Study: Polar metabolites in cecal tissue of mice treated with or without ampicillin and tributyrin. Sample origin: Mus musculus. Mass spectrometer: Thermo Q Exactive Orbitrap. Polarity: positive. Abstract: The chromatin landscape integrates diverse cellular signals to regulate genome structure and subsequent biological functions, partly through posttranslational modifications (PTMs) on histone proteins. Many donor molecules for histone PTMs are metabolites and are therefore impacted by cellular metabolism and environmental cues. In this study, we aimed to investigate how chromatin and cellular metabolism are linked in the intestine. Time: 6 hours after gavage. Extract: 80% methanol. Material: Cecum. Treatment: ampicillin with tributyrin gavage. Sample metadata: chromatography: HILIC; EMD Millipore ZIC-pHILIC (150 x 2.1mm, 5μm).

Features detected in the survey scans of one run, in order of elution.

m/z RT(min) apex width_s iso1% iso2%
358.277 2.11 6.4e5 7 21 -
356.262 2.11 6.1e5 7 19 -
376.342 2.11 4.4e5 11 26 -
359.316 2.11 3.7e5 12 20 -
209.154 2.11 3.3e5 11 14 -
72.970 2.11 2.1e5 9 - -
352.321 2.11 1.9e5 14 25 -
198.185 2.11 1.8e5 12 - -
191.143 2.11 1.8e5 11 - -
95.085 2.11 1.7e5 14 - -
120.088 2.11 1.7e5 7 - -
354.337 2.11 1.4e5 12 - -
427.357 2.11 1.3e5 11 33 -
91.054 2.11 1.3e5 14 - -
415.341 2.11 1.2e5 11 - -
344.262 2.11 1.2e5 7 - -
209.177 2.11 1.2e5 12 - -
269.081 2.11 1.1e5 11 - -
310.310 2.11 1.0e5 7 - -
378.266 2.11 1.0e5 18 - -
388.341 2.11 8.2e4 12 - -
354.246 2.11 7.3e4 9 - -
414.321 2.11 6.9e4 14 - -
468.405 2.11 7.8e5 9 - -
556.441 2.11 4.4e5 7 - -
618.414 2.11 4.0e5 9 - -
798.533 2.11 4.0e5 9 - -
589.401 2.11 3.8e5 7 - -
546.400 2.11 3.4e5 7 - -
491.373 2.11 3.3e5 11 - -
804.589 2.11 3.3e5 9 - -
634.453 2.11 3.0e5 11 - -
590.426 2.11 2.9e5 11 - -
504.426 2.11 2.6e5 9 - -
607.255 2.11 2.5e5 7 - -
691.464 2.11 1.7e5 9 - -
387.310 2.14 4.0e5 14 19 -
397.201 2.14 2.3e5 14 32 -
336.326 2.14 1.9e5 12 31 -
313.143 2.14 1.8e5 14 30 -
